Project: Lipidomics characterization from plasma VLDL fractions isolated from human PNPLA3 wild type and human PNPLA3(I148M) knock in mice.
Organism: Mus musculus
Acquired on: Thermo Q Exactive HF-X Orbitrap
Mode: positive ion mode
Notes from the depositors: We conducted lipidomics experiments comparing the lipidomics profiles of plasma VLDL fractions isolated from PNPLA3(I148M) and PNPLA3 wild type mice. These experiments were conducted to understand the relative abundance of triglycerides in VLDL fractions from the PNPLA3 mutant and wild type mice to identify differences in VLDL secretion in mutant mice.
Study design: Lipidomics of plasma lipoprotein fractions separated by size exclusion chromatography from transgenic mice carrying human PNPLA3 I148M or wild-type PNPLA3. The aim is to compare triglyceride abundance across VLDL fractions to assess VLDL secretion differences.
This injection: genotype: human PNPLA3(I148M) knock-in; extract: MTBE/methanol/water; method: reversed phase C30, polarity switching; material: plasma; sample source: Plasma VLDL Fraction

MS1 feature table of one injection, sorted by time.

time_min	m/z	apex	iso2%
21.33	725.689	1.9e5	-
21.35	912.803	6.1e5	-
21.35	239.080	2.4e5	-
21.35	571.462	2.3e5	-
21.35	619.596	1.9e5	-
21.35	457.277	1.8e5	-
21.36	712.604	1.1e6	-
21.36	250.178	9.7e5	-
21.36	285.131	7.8e5	-
21.36	376.319	4.6e5	-
21.36	392.314	3.9e5	-
21.36	350.267	3.5e5	-
21.36	341.266	3.4e5	-
21.36	213.110	3.4e5	-
21.36	365.136	3.2e5	-
21.36	409.312	3.2e5	-
21.36	989.863	2.2e5	-
21.36	280.176	2.1e5	-
21.38	976.834	1.1e6	-
21.38	723.661	9.4e5	-
21.38	269.065	3.0e5	-
21.38	759.674	2.9e5	-
21.38	766.718	2.3e5	-
21.38	452.358	2.1e5	-
21.38	811.758	1.8e5	-
21.38	210.085	1.8e5	-
21.39	437.193	2.1e5	-
21.41	237.096	4.1e5	-
21.41	299.110	3.4e5	-
21.41	867.742	3.2e5	-
21.41	744.673	2.5e5	-
21.41	263.149	1.9e5	-
21.42	726.617	6.1e5	-
21.42	240.115	5.0e5	-
21.42	955.774	3.5e5	-
21.42	381.352	2.8e5	-
21.42	266.173	2.4e5	-
21.42	957.786	2.2e5	-
21.44	408.309	1.2e6	-
21.44	936.875	5.1e5	-
21.44	275.124	4.2e5	-
21.44	688.639	3.9e5	-
21.44	882.792	2.8e5	-
21.44	600.469	1.9e5	-
21.44	249.156	1.9e5	-
21.44	340.332	1.8e5	-
21.45	836.771	1.1e6	17
21.45	914.818	7.4e5	46
21.45	760.667	4.6e5	-
21.45	215.079	4.2e5	-
21.45	685.437	3.2e5	-
21.45	415.303	2.7e5	-
21.45	680.579	2.4e5	-
21.45	551.241	2.4e5	-
21.45	295.249	2.3e5	-
21.45	770.691	2.2e5	-
21.45	325.198	1.9e5	-
21.45	1002.850	1.8e5	-
21.47	413.266	4.1e5	-
21.47	517.257	3.9e5	-
21.47	443.183	3.2e5	-
21.47	799.651	2.8e5	-
21.47	938.818	2.6e5	-
21.47	409.199	2.1e5	-
21.47	814.715	2.1e5	-
21.47	311.256	1.7e5	-
21.48	367.336	5.6e5	-
21.48	276.107	3.4e5	-
21.48	272.155	2.7e5	-
21.48	287.147	2.3e5	-
21.48	231.120	2.3e5	-
21.48	705.591	2.0e5	-
21.48	929.758	1.9e5	-
21.48	341.112	1.8e5	-
21.50	810.756	6.8e5	-
21.50	406.329	3.6e5	-
21.50	227.100	3.5e5	-
21.50	893.759	3.4e5	-
21.50	959.841	2.6e5	-
21.50	390.298	2.3e5	-
21.50	385.293	2.3e5	-
21.50	469.393	1.7e5	-
21.53	912.875	3.0e5	-
21.53	785.688	2.4e5	-
21.53	221.176	2.1e5	-
21.54	693.559	9.5e5	-
21.54	978.847	3.6e5	-
21.54	759.640	2.5e5	-
21.54	668.618	2.0e5	-
21.56	942.850	5.0e5	-
21.56	313.996	2.1e5	-
21.56	244.140	1.9e5	-
21.57	723.660	8.2e5	-
21.57	746.660	3.1e5	-
21.59	270.143	2.0e5	-
21.60	931.775	5.9e5	-
21.60	858.792	4.8e5	-
21.60	225.699	4.0e5	-
21.60	225.706	2.6e5	-
21.60	535.503	2.3e5	-
21.60	301.162	2.2e5	-
21.60	225.951	2.1e5	-
21.60	773.787	2.1e5	-
21.60	240.171	1.9e5	-
21.60	212.176	1.8e5	-
21.62	603.535	9.5e5	-
21.62	745.657	6.8e5	-
21.62	1080.950	2.8e5	-
21.62	268.102	2.7e5	-
21.62	923.746	2.6e5	-
21.62	875.753	2.4e5	-
21.62	325.162	2.3e5	-
21.62	688.636	2.3e5	-
21.62	563.534	2.1e5	-
21.63	219.196	1.1e6	-
21.63	219.202	8.3e5	-
21.63	919.846	6.9e5	-
21.63	219.446	6.7e5	-
21.63	932.829	6.0e5	-
21.63	219.453	5.2e5	-
21.63	1033.914	4.0e5	-
21.63	740.635	2.8e5	-
21.63	341.157	2.4e5	-
21.63	381.150	2.1e5	-
21.63	294.939	1.9e5	-
21.65	381.352	1.2e6	-
21.65	577.519	1.1e6	-
21.65	897.732	8.6e5	-
21.65	943.846	7.1e5	44
21.65	909.814	4.4e5	-
21.65	918.848	3.5e5	-
21.65	243.145	3.2e5	-
21.65	917.833	3.0e5	-
21.65	283.213	2.3e5	-
21.65	440.385	1.8e5	-
21.66	999.871	5.7e5	-
21.66	933.787	5.5e5	-
21.66	908.814	3.8e5	-
21.66	979.851	3.1e5	-
21.66	212.692	2.6e5	-
21.68	227.114	8.3e5	-
21.68	277.128	5.1e5	-
21.68	283.080	2.8e5	-
21.68	432.238	2.3e5	-
21.68	381.340	2.1e5	-
21.68	408.332	1.9e5	-
21.69	303.180	9.4e5	-
21.69	244.191	8.9e5	-
21.69	367.325	7.7e5	-
21.69	209.140	7.6e5	-
21.69	304.249	5.9e5	-
21.69	231.159	5.7e5	-
21.69	267.182	5.5e5	-
21.69	224.937	5.3e5	-
21.69	256.176	4.5e5	-
21.69	393.320	4.3e5	-
21.69	241.166	4.0e5	-
21.69	269.197	3.6e5	-
21.69	241.096	3.5e5	-
21.69	255.218	3.0e5	-
21.69	237.134	2.7e5	-
21.69	295.188	2.5e5	-
21.69	212.159	2.4e5	-
21.69	243.157	1.9e5	-
21.71	233.226	9.6e5	-
21.71	217.195	9.5e5	-
21.71	882.796	9.5e5	-
21.71	203.180	8.9e5	-
21.71	273.258	8.8e5	-
21.71	201.164	7.9e5	-
21.71	229.195	7.2e5	-
21.71	313.288	6.7e5	-
21.71	681.484	6.6e5	-
21.71	213.160	6.3e5	-
21.71	251.186	5.7e5	-
21.71	336.326	5.3e5	-
21.71	338.217	5.2e5	-
21.71	736.551	5.2e5	-
21.71	498.400	4.9e5	-
21.71	205.195	4.8e5	-
21.71	684.613	4.4e5	-
21.71	339.139	4.2e5	-
21.71	231.093	4.0e5	-
21.71	409.255	4.0e5	-
21.71	229.166	3.8e5	-
21.71	384.347	3.7e5	-
21.71	686.658	3.7e5	-
21.71	202.138	3.3e5	-
21.71	219.086	3.1e5	-
21.71	226.099	3.0e5	-
21.71	701.729	3.0e5	-
21.71	211.169	2.8e5	-
21.71	279.181	2.6e5	-
21.71	438.228	2.6e5	-
21.71	267.157	2.6e5	-
21.71	323.145	2.0e5	-
21.71	340.332	2.0e5	-
21.72	226.180	1.1e6	-
21.72	247.242	1.1e6	-
21.72	219.211	8.7e5	-
21.72	333.300	7.8e5	-
21.72	715.548	7.6e5	-
21.72	306.272	6.6e5	-
21.72	386.378	6.3e5	-
21.72	331.172	6.1e5	-
21.72	290.269	6.0e5	-
21.72	770.646	5.7e5	-
21.72	261.258	5.1e5	-
21.72	329.246	4.2e5	-
21.72	279.093	4.1e5	-
21.72	668.617	4.0e5	-
21.72	285.257	3.6e5	-
21.72	360.181	3.6e5	-
21.72	561.572	3.3e5	-
21.72	222.135	3.1e5	-
21.72	549.537	3.0e5	-
21.72	371.102	3.0e5	-
21.72	249.171	2.9e5	-
21.72	589.603	2.8e5	-
21.72	745.755	2.8e5	-
21.72	293.270	2.4e5	-
21.72	327.302	2.3e5	-
21.72	432.280	2.1e5	-
21.72	214.180	2.0e5	-
21.72	201.076	1.9e5	-
21.74	236.187	8.2e5	-
21.74	954.848	6.9e5	57
21.74	452.395	6.4e5	-
21.74	253.127	5.7e5	-
21.74	336.311	5.6e5	-
21.74	437.361	5.3e5	-
21.74	354.337	4.9e5	-
21.74	263.125	4.7e5	-
21.74	235.242	4.6e5	-
21.74	253.202	4.5e5	-
21.74	278.269	3.9e5	-
21.74	689.693	3.3e5	-
21.74	245.226	3.2e5	-
21.74	637.624	3.0e5	-
21.74	283.187	2.8e5	-
21.74	211.097	2.5e5	-
21.74	272.970	2.5e5	-
21.74	301.488	2.2e5	-
21.74	289.162	2.2e5	-
21.74	571.461	2.0e5	-
21.74	475.394	1.9e5	-
21.74	264.181	1.7e5	-
21.75	250.988	1.2e6	-
21.75	735.548	8.8e5	-
21.75	253.141	5.7e5	-
21.75	493.473	5.0e5	-
21.75	261.242	4.6e5	-
21.75	645.666	4.5e5	-
21.75	505.510	4.1e5	-
21.75	300.202	3.6e5	-
21.75	211.180	3.0e5	-
21.75	319.284	3.0e5	-
21.75	673.697	2.8e5	-
21.75	311.145	2.4e5	-
21.75	217.120	2.4e5	-
21.76	215.114	5.5e5	-
21.76	209.154	5.0e5	-
21.76	717.724	4.1e5	-
21.76	935.828	3.8e5	-
21.76	512.301	3.6e5	-
21.76	364.342	3.3e5	-
21.76	204.117	3.0e5	-
21.76	1079.946	2.7e5	-
21.76	619.596	2.2e5	-
21.76	210.099	2.0e5	-
21.78	747.524	5.8e5	-
21.78	290.234	3.7e5	-
21.78	335.978	2.2e5	-
21.78	254.161	1.8e5	-
21.79	884.805	5.7e5	-
21.79	261.110	5.4e5	-
21.79	882.760	4.9e5	-
21.79	1006.862	4.9e5	-
21.79	359.167	4.2e5	-
21.79	277.140	2.9e5	-
21.79	315.178	2.6e5	-
21.79	413.266	2.5e5	-
21.79	231.135	2.1e5	-
21.79	341.112	2.1e5	-
21.79	282.118	2.0e5	-
21.79	295.213	1.9e5	-
21.81	215.125	4.2e5	-
21.81	265.091	3.1e5	-
21.81	688.638	2.9e5	-
21.81	940.833	2.4e5	-
21.81	227.100	2.4e5	-
21.81	265.166	2.3e5	-
21.81	392.314	2.3e5	-
21.81	235.155	2.1e5	-
21.81	399.308	2.0e5	-
21.81	409.312	2.0e5	-
21.81	365.136	1.8e5	-
21.82	916.834	6.4e5	-
21.82	250.178	5.7e5	-
21.82	838.787	3.6e5	-
21.82	510.405	3.3e5	-
21.82	337.105	3.3e5	-
21.82	215.079	2.9e5	-
21.82	233.079	2.6e5	-
21.82	309.131	2.4e5	-
21.82	759.674	2.3e5	-
21.82	430.364	2.2e5	-
21.82	993.069	2.0e5	-
21.82	1053.930	1.9e5	-
21.84	343.173	1.1e6	-
21.84	255.106	6.2e5	-
21.84	669.559	4.4e5	-
21.84	705.638	3.1e5	-
21.84	374.303	2.9e5	-
21.84	213.110	2.9e5	-
21.84	406.329	2.8e5	-
21.84	350.267	2.5e5	-
21.84	874.786	2.2e5	-
21.84	888.876	2.0e5	-
21.85	355.282	4.7e5	-
21.85	310.235	3.9e5	-
21.85	397.384	3.7e5	-
21.85	752.521	2.9e5	-
21.85	858.792	2.6e5	-
21.85	283.224	2.5e5	-
21.85	299.110	2.5e5	-
21.85	679.575	2.3e5	-
21.85	269.161	1.9e5	-
21.87	395.368	9.9e5	-
21.87	367.336	3.7e5	-
21.87	232.112	3.7e5	-
21.87	281.122	3.6e5	-
21.87	978.850	3.5e5	-
21.87	376.318	3.4e5	-
21.87	393.333	3.2e5	-
21.87	223.117	2.5e5	-
21.87	914.819	2.4e5	-
21.87	965.037	1.8e5	-
21.88	786.687	2.8e5	-
21.90	944.864	7.4e5	-
21.90	474.391	6.2e5	-
21.90	268.110	5.3e5	-
21.90	719.650	4.8e5	-
21.90	254.094	4.7e5	-
21.90	281.160	2.1e5	-
21.91	323.298	8.1e5	-
21.91	658.596	6.9e5	-
21.94	697.582	1.1e6	-
21.94	681.485	6.4e5	-
21.96	207.211	1.1e6	-
21.96	255.211	1.1e6	-
21.96	224.931	9.1e5	-
21.96	241.195	7.9e5	-
21.96	301.489	7.4e5	-
21.96	369.613	7.0e5	-
21.96	690.282	6.9e5	-
21.96	331.113	6.6e5	-
21.96	746.645	6.0e5	-
21.97	218.198	9.3e5	-
21.97	220.214	8.5e5	-
21.97	711.549	8.1e5	-
21.97	327.304	8.0e5	-
21.97	319.173	6.3e5	-
21.97	496.421	5.7e5	-
21.98	408.369	6.2e5	-
22.00	664.458	1.1e6	-
22.00	521.505	5.6e5	-
22.00	498.401	4.9e5	-
22.01	377.326	8.4e5	-
22.01	954.849	5.5e5	-
22.01	213.160	5.4e5	-
22.01	267.182	5.2e5	-
22.03	678.619	6.4e5	-
22.03	231.094	4.6e5	-
22.03	281.122	4.0e5	-
22.03	205.145	3.2e5	-
22.03	679.632	2.5e5	-
22.04	303.180	9.7e5	-
22.04	209.140	6.3e5	-
22.04	251.150	3.7e5	-
22.04	203.139	3.6e5	-
22.04	384.347	3.6e5	-
22.04	207.160	2.9e5	-
22.04	211.181	2.6e5	-
22.04	231.135	2.5e5	-
22.04	248.124	1.8e5	-
22.06	886.823	8.0e5	-
22.06	229.155	5.0e5	-
22.06	505.510	3.3e5	-
22.06	675.658	2.0e5	-
22.06	212.139	1.8e5	-
22.06	617.634	1.8e5	-
22.07	311.045	1.1e6	-
22.07	975.871	6.6e5	-
22.07	251.186	6.1e5	-
22.07	213.196	6.1e5	-
22.07	909.790	5.2e5	-
22.07	243.109	4.2e5	-
22.07	510.405	3.3e5	-
22.07	239.080	2.5e5	-
